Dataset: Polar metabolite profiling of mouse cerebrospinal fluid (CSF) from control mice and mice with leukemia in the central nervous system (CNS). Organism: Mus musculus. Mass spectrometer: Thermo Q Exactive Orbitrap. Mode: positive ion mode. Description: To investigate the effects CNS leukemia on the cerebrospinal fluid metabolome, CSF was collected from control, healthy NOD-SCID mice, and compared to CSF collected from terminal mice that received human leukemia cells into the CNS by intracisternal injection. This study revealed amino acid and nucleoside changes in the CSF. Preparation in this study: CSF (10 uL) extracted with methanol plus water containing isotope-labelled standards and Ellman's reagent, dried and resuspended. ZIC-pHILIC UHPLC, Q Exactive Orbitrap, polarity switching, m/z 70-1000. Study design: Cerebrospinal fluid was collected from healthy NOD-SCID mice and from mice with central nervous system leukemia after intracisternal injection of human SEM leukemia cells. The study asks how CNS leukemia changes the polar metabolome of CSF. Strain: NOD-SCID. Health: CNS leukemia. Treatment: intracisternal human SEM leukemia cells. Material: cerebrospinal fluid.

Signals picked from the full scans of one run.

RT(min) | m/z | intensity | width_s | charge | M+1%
5.21 | 414.231 | 1.5e5 | 56 | - | -
5.24 | 112.039 | 1.4e6 | 35 | - | -
5.24 | 173.098 | 5.3e5 | 22 | - | -
5.24 | 103.039 | 4.9e5 | 30 | - | -
5.24 | 262.164 | 2.5e5 | 33 | - | -
5.24 | 199.180 | 2.2e5 | 38 | - | -
5.24 | 273.125 | 2.1e5 | 11 | - | -
5.24 | 173.079 | 1.4e5 | 25 | - | -
5.24 | 167.045 | 1.2e5 | 11 | - | -
5.26 | 235.092 | 2.2e5 | 25 | - | -
5.26 | 810.054 | 1.3e5 | 19 | - | -
5.26 | 197.044 | 1.3e5 | 19 | - | -
5.26 | 199.088 | 1.3e5 | 17 | - | -
5.26 | 137.046 | 1.2e5 | 14 | - | -
5.29 | 173.084 | 8.2e5 | 21 | - | -
5.29 | 108.068 | 3.5e5 | 21 | - | -
5.29 | 89.071 | 1.3e5 | 29 | - | -
5.32 | 173.082 | 3.3e5 | 27 | - | -
5.32 | 113.023 | 2.0e5 | 19 | - | -
5.32 | 142.073 | 1.4e5 | 25 | - | -
5.34 | 174.089 | 1.0e6 | 17 | - | -
5.34 | 173.154 | 2.6e5 | 22 | - | -
5.34 | 138.074 | 2.2e5 | 51 | - | -
5.34 | 173.033 | 1.9e5 | 14 | - | -
5.37 | 86.060 | 2.0e6 | 22 | - | -
5.37 | 205.090 | 7.8e5 | 27 | 1 | 19
5.37 | 175.071 | 6.0e5 | 21 | - | -
5.37 | 329.114 | 4.9e5 | 10 | - | -
5.37 | 351.009 | 2.7e5 | 46 | - | -
5.37 | 185.164 | 2.7e5 | 17 | - | -
5.37 | 278.113 | 1.8e5 | 24 | - | -
5.37 | 126.079 | 1.8e5 | 11 | - | -
5.37 | 186.088 | 1.4e5 | 41 | - | -
5.37 | 220.129 | 1.4e5 | 17 | - | -
5.37 | 341.114 | 1.3e5 | 19 | - | -
5.37 | 414.225 | 1.2e5 | 22 | - | -
5.40 | 258.108 | 4.3e5 | 29 | - | -
5.40 | 126.066 | 4.2e5 | 25 | - | -
5.45 | 130.069 | 2.3e5 | 16 | - | -
5.48 | 207.057 | 6.8e5 | 6 | - | -
5.48 | 226.080 | 5.6e5 | 6 | - | -
5.48 | 125.015 | 4.6e5 | 14 | - | -
5.48 | 223.107 | 1.2e5 | 16 | - | -
5.50 | 102.066 | 2.2e6 | 16 | - | -
5.50 | 230.113 | 1.1e6 | 33 | 1 | 10
5.50 | 76.076 | 4.3e5 | 6 | - | -
5.50 | 121.072 | 1.9e5 | 10 | - | -
5.50 | 348.108 | 1.4e5 | 13 | - | -
5.53 | 142.159 | 4.2e5 | 17 | - | -
5.53 | 244.100 | 1.4e5 | 11 | - | -
5.53 | 252.097 | 1.2e5 | 27 | - | -
5.56 | 102.128 | 1.1e6 | 14 | - | -
5.56 | 192.077 | 5.7e5 | 14 | - | -
5.58 | 259.103 | 2.0e5 | 19 | - | -
5.61 | 168.011 | 3.7e5 | 81 | - | -
5.61 | 190.180 | 1.3e5 | 10 | - | -
5.63 | 413.976 | 8.3e5 | 73 | - | -
5.63 | 413.982 | 8.2e5 | 63 | - | -
5.63 | 89.997 | 6.9e5 | 70 | - | -
5.63 | 413.968 | 3.1e5 | 65 | - | -
5.63 | 90.108 | 2.0e5 | 67 | - | -
5.63 | 380.964 | 1.5e5 | 25 | - | -
5.63 | 218.083 | 1.5e5 | 13 | - | -
5.66 | 89.995 | 5.7e5 | 76 | - | -
5.66 | 90.107 | 1.6e5 | 73 | - | -
5.69 | 378.968 | 1.0e6 | 75 | - | -
5.71 | 247.092 | 2.5e6 | 14 | 1 | 9
5.71 | 256.092 | 2.1e6 | 10 | 1 | 10
5.71 | 514.036 | 1.4e6 | 10 | 1 | 26
5.71 | 438.059 | 1.4e6 | 13 | 1 | 17
5.71 | 226.131 | 1.2e6 | 8 | - | -
5.71 | 243.060 | 9.2e5 | 8 | - | -
5.71 | 442.036 | 7.0e5 | 92 | - | -
5.71 | 454.054 | 6.6e5 | 6 | - | -
5.71 | 398.976 | 6.4e5 | 8 | - | -
5.71 | 278.086 | 6.0e5 | 21 | - | -
5.71 | 298.102 | 5.4e5 | 10 | - | -
5.71 | 312.070 | 5.1e5 | 17 | - | -
5.71 | 403.004 | 5.0e5 | 10 | - | -
5.71 | 240.050 | 4.6e5 | 10 | - | -
5.71 | 714.991 | 4.1e5 | 10 | - | -
5.71 | 288.071 | 3.6e5 | 27 | - | -
5.71 | 193.083 | 3.6e5 | 32 | - | -
5.71 | 286.103 | 3.4e5 | 30 | - | -
5.71 | 300.071 | 3.4e5 | 13 | - | -
5.71 | 180.065 | 2.9e5 | 24 | - | -
5.71 | 406.069 | 2.5e5 | 11 | - | -
5.71 | 521.042 | 2.5e5 | 10 | - | -
5.71 | 350.107 | 2.5e5 | 29 | - | -
5.71 | 278.195 | 2.4e5 | 8 | - | -
5.71 | 710.995 | 2.0e5 | 11 | - | -
5.71 | 299.075 | 2.0e5 | 17 | - | -
5.71 | 192.158 | 1.9e5 | 19 | - | -
5.74 | 190.071 | 2.5e6 | 13 | 1 | 8
5.74 | 274.091 | 2.4e6 | 10 | 1 | 11
5.74 | 241.081 | 2.1e6 | 10 | - | -
5.74 | 248.076 | 1.9e6 | 19 | 1 | 13
5.74 | 245.076 | 1.8e6 | 14 | - | -
5.74 | 275.087 | 1.6e6 | 21 | 1 | 14
5.74 | 227.066 | 1.5e6 | 10 | - | -
5.74 | 331.113 | 1.5e6 | 35 | 1 | 19
5.74 | 359.107 | 1.3e6 | 22 | 1 | 17
5.74 | 285.071 | 1.3e6 | 11 | - | -
5.74 | 358.123 | 1.2e6 | 14 | - | -
5.74 | 272.076 | 1.1e6 | 21 | - | -
5.74 | 127.050 | 1.1e6 | 10 | - | -
5.74 | 290.086 | 1.1e6 | 14 | - | -
5.74 | 337.030 | 1.1e6 | 79 | - | -
5.74 | 284.076 | 1.0e6 | 33 | - | -
5.74 | 340.113 | 1.0e6 | 14 | - | -
5.74 | 273.060 | 1.0e6 | 21 | - | -
5.74 | 301.102 | 9.7e5 | 16 | - | -
5.74 | 275.075 | 9.0e5 | 6 | - | -
5.74 | 341.097 | 9.0e5 | 32 | - | -
5.74 | 199.071 | 8.9e5 | 29 | - | -
5.74 | 286.055 | 8.1e5 | 14 | - | -
5.74 | 302.086 | 7.5e5 | 29 | - | -
5.74 | 185.055 | 7.5e5 | 17 | - | -
5.74 | 320.097 | 7.5e5 | 14 | - | -
5.74 | 170.044 | 7.2e5 | 21 | - | -
5.74 | 238.092 | 6.7e5 | 10 | - | -
5.74 | 304.065 | 6.7e5 | 14 | - | -
5.74 | 212.055 | 5.8e5 | 16 | - | -
5.74 | 329.097 | 5.6e5 | 17 | - | -
5.74 | 620.062 | 5.4e5 | 11 | - | -
5.74 | 228.086 | 5.1e5 | 21 | - | -
5.74 | 246.060 | 4.5e5 | 13 | - | -
5.74 | 311.087 | 4.1e5 | 14 | - | -
5.74 | 258.060 | 3.8e5 | 19 | - | -
5.74 | 303.070 | 3.8e5 | 13 | - | -
5.74 | 288.082 | 3.6e5 | 8 | - | -
5.74 | 269.076 | 3.6e5 | 21 | - | -
5.74 | 144.076 | 3.4e5 | 25 | - | -
5.74 | 308.097 | 3.3e5 | 29 | - | -
5.74 | 118.122 | 3.1e5 | 25 | - | -
5.74 | 377.118 | 2.9e5 | 36 | - | -
5.74 | 326.086 | 2.7e5 | 14 | - | -
5.74 | 355.077 | 2.5e5 | 8 | - | -
5.74 | 243.050 | 2.2e5 | 6 | - | -
5.74 | 325.102 | 2.2e5 | 22 | - | -
5.74 | 348.092 | 2.0e5 | 11 | - | -
5.74 | 318.081 | 1.9e5 | 11 | - | -
5.74 | 108.044 | 1.9e5 | 57 | - | -
5.74 | 373.087 | 1.8e5 | 6 | - | -
5.74 | 314.105 | 1.3e5 | 14 | - | -
5.77 | 385.087 | 2.4e6 | 22 | 1 | 19
5.77 | 157.061 | 2.2e6 | 35 | - | -
5.77 | 355.065 | 2.1e6 | 10 | 1 | 17
5.77 | 76.076 | 1.5e6 | 13 | - | -
5.77 | 230.065 | 1.4e6 | 17 | - | -
5.77 | 242.065 | 1.3e6 | 19 | - | -
5.77 | 317.097 | 9.6e5 | 16 | - | -
5.77 | 188.055 | 7.6e5 | 25 | - | -
5.77 | 211.071 | 6.5e5 | 19 | - | -
5.77 | 200.055 | 5.5e5 | 24 | - | -
5.77 | 314.086 | 5.4e5 | 25 | - | -
5.77 | 403.097 | 4.9e5 | 25 | - | -
5.77 | 261.060 | 4.6e5 | 10 | - | -
5.77 | 272.039 | 3.2e5 | 8 | - | -
5.77 | 223.071 | 3.0e5 | 25 | - | -
5.77 | 204.113 | 2.8e5 | 14 | - | -
5.77 | 306.081 | 2.7e5 | 46 | - | -
5.77 | 215.074 | 2.4e5 | 35 | - | -
5.77 | 192.098 | 2.2e5 | 24 | - | -
5.77 | 342.081 | 1.8e5 | 22 | - | -
5.77 | 345.081 | 1.8e5 | 16 | - | -
5.77 | 358.112 | 1.7e5 | 14 | - | -
5.79 | 264.107 | 2.1e6 | 21 | 1 | 11
5.79 | 285.107 | 1.5e6 | 30 | 1 | 13
5.79 | 352.123 | 1.3e6 | 30 | 1 | 11
5.79 | 200.091 | 7.5e5 | 13 | - | -
5.79 | 215.055 | 6.8e5 | 32 | - | -
5.79 | 323.086 | 6.2e5 | 27 | 1 | 28
5.79 | 254.065 | 5.8e5 | 19 | - | -
5.79 | 192.094 | 4.5e5 | 27 | - | -
5.79 | 315.081 | 4.4e5 | 14 | - | -
5.79 | 289.066 | 3.6e5 | 11 | - | -
5.79 | 328.102 | 3.5e5 | 41 | - | -
5.79 | 180.076 | 3.4e5 | 24 | - | -
5.79 | 298.091 | 2.8e5 | 27 | - | -
5.79 | 270.060 | 2.7e5 | 30 | - | -
5.79 | 263.095 | 2.6e5 | 41 | - | -
5.79 | 174.057 | 2.6e5 | 13 | - | -
5.79 | 378.102 | 2.6e5 | 16 | - | -
5.79 | 356.108 | 2.5e5 | 22 | - | -
5.79 | 319.020 | 2.5e5 | 19 | - | -
5.79 | 224.055 | 2.3e5 | 30 | - | -
5.79 | 369.092 | 2.1e5 | 13 | - | -
5.79 | 186.112 | 1.9e5 | 10 | - | -
5.79 | 236.055 | 1.8e5 | 11 | - | -
5.79 | 182.081 | 1.7e5 | 24 | - | -
5.82 | 258.097 | 9.6e5 | 22 | - | -
5.82 | 85.028 | 3.7e5 | 60 | - | -
5.82 | 207.105 | 2.6e5 | 25 | - | -
5.82 | 285.060 | 2.5e5 | 14 | - | -
5.82 | 96.044 | 2.4e5 | 78 | - | -
5.82 | 151.050 | 1.9e5 | 30 | - | -
5.85 | 169.060 | 1.1e6 | 22 | - | -
5.85 | 134.081 | 1.0e6 | 21 | - | -
5.85 | 296.076 | 5.9e5 | 14 | - | -
5.85 | 140.034 | 4.2e5 | 21 | - | -
5.85 | 187.079 | 3.9e5 | 21 | - | -
5.85 | 316.121 | 3.6e5 | 49 | - | -
5.85 | 208.081 | 2.8e5 | 24 | - | -
5.85 | 136.087 | 1.9e5 | 13 | - | -
5.85 | 188.074 | 1.8e5 | 19 | - | -
5.87 | 362.080 | 9.7e5 | 43 | - | -
5.87 | 163.071 | 5.7e5 | 25 | - | -
5.87 | 271.139 | 3.5e5 | 25 | - | -
5.87 | 118.081 | 3.5e5 | 14 | - | -
5.87 | 322.112 | 3.3e5 | 38 | - | -
5.87 | 227.138 | 2.7e5 | 24 | - | -
5.87 | 193.060 | 2.7e5 | 36 | - | -
5.87 | 142.069 | 2.5e5 | 22 | - | -
5.87 | 294.118 | 2.0e5 | 17 | - | -
5.87 | 206.066 | 1.9e5 | 21 | - | -
5.87 | 182.044 | 1.9e5 | 19 | - | -
5.87 | 139.039 | 1.9e5 | 36 | - | -
5.87 | 122.060 | 1.9e5 | 16 | - | -
5.87 | 420.956 | 1.7e5 | 13 | - | -
5.87 | 154.069 | 1.7e5 | 11 | - | -
5.90 | 118.050 | 1.6e5 | 10 | - | -
5.90 | 338.097 | 1.6e5 | 14 | - | -
5.93 | 150.076 | 7.7e5 | 27 | - | -
5.93 | 360.092 | 5.1e5 | 25 | - | -
5.93 | 180.145 | 4.3e5 | 24 | - | -
5.93 | 173.055 | 4.1e5 | 40 | - | -
5.93 | 106.086 | 3.8e5 | 19 | - | -
5.93 | 139.113 | 3.2e5 | 17 | - | -
5.93 | 143.053 | 3.1e5 | 92 | - | -
5.93 | 145.061 | 2.8e5 | 29 | - | -
5.93 | 274.103 | 2.7e5 | 33 | - | -
5.93 | 319.113 | 2.3e5 | 21 | - | -
5.93 | 210.087 | 2.2e5 | 13 | - | -
5.93 | 392.118 | 2.1e5 | 21 | - | -
5.93 | 375.091 | 1.9e5 | 21 | - | -
5.93 | 244.100 | 1.6e5 | 11 | - | -
5.95 | 286.091 | 2.4e6 | 24 | 1 | 11
5.95 | 315.118 | 2.1e6 | 52 | - | -
5.95 | 187.071 | 2.1e6 | 22 | - | -
5.95 | 216.086 | 2.1e6 | 25 | - | -
5.95 | 245.065 | 1.8e6 | 29 | - | -
5.95 | 418.960 | 1.8e6 | 32 | 1 | 19
5.95 | 124.063 | 1.6e6 | 60 | - | -
5.95 | 138.116 | 1.5e6 | 22 | - | -
5.95 | 86.096 | 1.1e6 | 24 | - | -
5.95 | 233.065 | 5.2e5 | 25 | - | -
5.95 | 118.083 | 5.1e5 | 13 | - | -
5.95 | 118.090 | 4.4e5 | 16 | - | -
5.95 | 434.934 | 4.0e5 | 38 | - | -
5.95 | 166.071 | 3.5e5 | 38 | - | -
5.95 | 260.112 | 3.4e5 | 68 | - | -
5.95 | 268.081 | 3.0e5 | 30 | - | -
5.95 | 185.100 | 2.9e5 | 32 | - | -
5.95 | 346.112 | 2.8e5 | 49 | - | -
5.95 | 300.107 | 2.7e5 | 51 | - | -
5.95 | 119.083 | 2.6e5 | 13 | - | -
5.95 | 91.107 | 2.6e5 | 17 | - | -
5.95 | 271.037 | 2.4e5 | 11 | - | -
5.95 | 197.044 | 2.4e5 | 30 | - | -
5.95 | 269.124 | 2.3e5 | 17 | - | -
5.95 | 363.082 | 2.0e5 | 11 | - | -
5.98 | 228.195 | 5.1e5 | 86 | - | -
5.98 | 237.086 | 4.4e5 | 44 | - | -
5.98 | 172.097 | 3.9e5 | 41 | - | -
5.98 | 361.123 | 2.9e5 | 43 | - | -
5.98 | 224.102 | 1.9e5 | 8 | - | -
5.98 | 112.112 | 1.5e5 | 11 | - | -
6.00 | 90.091 | 1.9e6 | 14 | - | -
6.00 | 136.097 | 1.6e6 | 21 | - | -
6.00 | 116.070 | 9.9e5 | 24 | - | -
6.00 | 185.083 | 3.0e5 | 25 | - | -
6.00 | 141.123 | 2.7e5 | 10 | - | -
6.00 | 138.122 | 2.6e5 | 14 | - | -
6.00 | 141.138 | 2.0e5 | 8 | - | -
6.00 | 406.069 | 1.9e5 | 22 | - | -
6.00 | 120.044 | 1.7e5 | 48 | - | -
6.00 | 400.243 | 1.5e5 | 13 | - | -
6.03 | 253.081 | 2.4e6 | 22 | 1 | 10
6.03 | 130.159 | 1.0e6 | 62 | - | -
6.03 | 301.048 | 3.4e5 | 41 | - | -
6.03 | 267.133 | 3.2e5 | 41 | - | -
6.03 | 347.096 | 3.0e5 | 48 | - | -
6.03 | 185.099 | 1.9e5 | 22 | - | -
6.06 | 166.097 | 1.8e6 | 35 | 1 | 11
6.06 | 248.149 | 1.1e6 | 25 | - | -
6.06 | 209.092 | 6.2e5 | 38 | - | -
6.06 | 459.974 | 2.9e5 | 49 | - | -
6.06 | 333.081 | 2.2e5 | 27 | - | -
6.06 | 108.068 | 2.1e5 | 75 | - | -
6.06 | 123.040 | 2.0e5 | 32 | - | -
6.06 | 118.122 | 2.0e5 | 19 | - | -
6.08 | 275.069 | 1.2e6 | 17 | - | -
6.08 | 157.049 | 5.5e5 | 36 | - | -
6.08 | 120.061 | 4.8e5 | 13 | - | -
6.08 | 203.092 | 4.4e5 | 13 | - | -
6.08 | 294.053 | 4.2e5 | 81 | - | -
6.08 | 300.126 | 3.5e5 | 24 | - | -
6.08 | 174.123 | 3.3e5 | 21 | - | -
6.08 | 142.073 | 2.9e5 | 49 | - | -
6.08 | 413.141 | 2.5e5 | 24 | - | -
6.08 | 246.116 | 2.4e5 | 11 | - | -
6.11 | 133.072 | 4.1e5 | 14 | - | -
6.11 | 390.119 | 3.9e5 | 32 | - | -
6.14 | 516.037 | 6.4e5 | 24 | - | -
6.14 | 281.112 | 3.7e5 | 30 | - | -
6.14 | 154.073 | 2.9e5 | 40 | - | -
6.14 | 323.107 | 2.2e5 | 10 | - | -
6.16 | 299.123 | 2.3e6 | 30 | - | -
6.16 | 296.123 | 4.6e5 | 35 | - | -
6.16 | 263.102 | 3.2e5 | 29 | - | -
6.16 | 185.111 | 3.1e5 | 35 | - | -
6.16 | 198.043 | 2.2e5 | 11 | - | -
6.16 | 252.134 | 2.0e5 | 19 | - | -
6.19 | 317.133 | 1.3e6 | 27 | - | -
6.19 | 293.133 | 6.1e5 | 159 | - | -
6.19 | 278.113 | 4.6e5 | 32 | - | -
6.22 | 234.077 | 7.1e5 | 49 | - | -
6.22 | 278.104 | 3.5e5 | 27 | - | -
6.24 | 72.044 | 2.5e6 | 16 | - | -
6.24 | 158.068 | 1.0e6 | 24 | - | -
6.24 | 183.149 | 2.0e5 | 22 | - | -
6.24 | 156.079 | 1.8e5 | 10 | - | -
6.27 | 133.032 | 2.0e6 | 22 | - | -
6.27 | 199.107 | 1.8e6 | 21 | - | -
6.27 | 216.134 | 1.7e6 | 21 | - | -
6.27 | 404.118 | 1.3e6 | 40 | 1 | 24
6.27 | 205.106 | 9.6e5 | 30 | - | -
6.27 | 203.095 | 8.6e5 | 22 | - | -
6.27 | 229.098 | 5.9e5 | 22 | - | -
6.27 | 283.139 | 5.0e5 | 40 | - | -
6.27 | 137.045 | 3.4e5 | 33 | - | -
6.27 | 325.119 | 3.1e5 | 29 | - | -
6.27 | 143.101 | 2.6e5 | 11 | - | -
6.27 | 276.195 | 2.5e5 | 78 | - | -
6.27 | 207.076 | 2.5e5 | 36 | - | -
6.27 | 242.158 | 2.1e5 | 36 | - | -
6.27 | 215.130 | 1.9e5 | 10 | - | -
6.30 | 109.063 | 1.3e6 | 24 | - | -
6.30 | 155.069 | 1.1e6 | 22 | - | -
6.30 | 203.092 | 9.1e5 | 25 | - | -
6.30 | 120.061 | 8.2e5 | 25 | - | -
6.30 | 178.071 | 5.6e5 | 22 | - | -
6.30 | 187.096 | 3.3e5 | 36 | - | -
6.30 | 203.180 | 2.8e5 | 17 | - | -
6.30 | 120.100 | 2.8e5 | 25 | - | -
6.30 | 319.113 | 2.0e5 | 14 | - | -
6.30 | 97.076 | 1.9e5 | 11 | - | -
6.30 | 278.122 | 1.8e5 | 14 | - | -
6.32 | 203.110 | 8.8e5 | 21 | - | -
6.32 | 203.112 | 8.5e5 | 29 | - | -
6.32 | 218.175 | 7.5e5 | 22 | - | -
6.32 | 120.069 | 7.0e5 | 24 | - | -
6.32 | 203.115 | 4.2e5 | 35 | - | -
6.32 | 140.044 | 3.9e5 | 21 | - | -
6.32 | 174.112 | 2.2e5 | 19 | - | -
6.32 | 178.050 | 1.9e5 | 17 | - | -
6.35 | 107.060 | 9.8e5 | 68 | - | -
6.35 | 204.100 | 7.3e5 | 30 | - | -
6.35 | 172.071 | 4.4e5 | 16 | - | -
6.35 | 152.054 | 3.7e5 | 25 | - | -
6.35 | 318.098 | 2.9e5 | 24 | - | -
6.35 | 307.075 | 2.8e5 | 24 | - | -
6.35 | 305.097 | 2.2e5 | 76 | - | -
6.35 | 176.164 | 2.1e5 | 13 | - | -
6.37 | 142.097 | 2.1e6 | 25 | - | -
6.37 | 102.051 | 9.9e5 | 25 | - | -
6.37 | 166.122 | 7.8e5 | 16 | - | -
6.37 | 276.126 | 7.6e5 | 40 | - | -
6.37 | 247.109 | 6.0e5 | 22 | - | -
6.37 | 103.052 | 4.8e5 | 30 | - | -
6.37 | 301.119 | 4.6e5 | 29 | - | -
6.37 | 102.027 | 3.6e5 | 35 | - | -
6.37 | 330.146 | 2.4e5 | 14 | - | -
6.37 | 118.050 | 2.3e5 | 14 | - | -
6.37 | 211.088 | 2.2e5 | 10 | - | -
6.37 | 380.118 | 2.1e5 | 21 | - | -
6.37 | 99.055 | 1.9e5 | 44 | - | -
6.37 | 386.119 | 1.5e5 | 19 | - | -
6.40 | 74.060 | 1.6e6 | 36 | - | -
6.40 | 836.913 | 9.5e5 | 36 | 1 | 36
6.40 | 120.070 | 7.3e5 | 38 | - | -
6.40 | 226.118 | 6.5e5 | 41 | - | -
6.40 | 121.062 | 5.2e5 | 29 | - | -
6.40 | 349.140 | 4.7e5 | 19 | - | -
6.40 | 102.082 | 3.7e5 | 32 | - | -
6.40 | 102.060 | 3.1e5 | 29 | - | -
6.40 | 392.118 | 2.8e5 | 13 | - | -
6.40 | 82.052 | 2.5e5 | 71 | - | -
6.40 | 119.060 | 2.3e5 | 24 | - | -
6.40 | 120.073 | 2.3e5 | 6 | - | -
6.43 | 286.139 | 1.3e6 | 38 | - | -
6.43 | 274.139 | 7.9e5 | 65 | - | -
6.43 | 102.058 | 7.4e5 | 25 | - | -
6.43 | 368.127 | 3.3e5 | 49 | - | -
6.43 | 852.885 | 2.6e5 | 24 | - | -
6.43 | 250.118 | 2.2e5 | 17 | - | -
6.45 | 129.066 | 1.8e6 | 17 | - | -
6.45 | 120.071 | 6.4e5 | 22 | - | -
6.45 | 220.129 | 5.3e5 | 24 | - | -
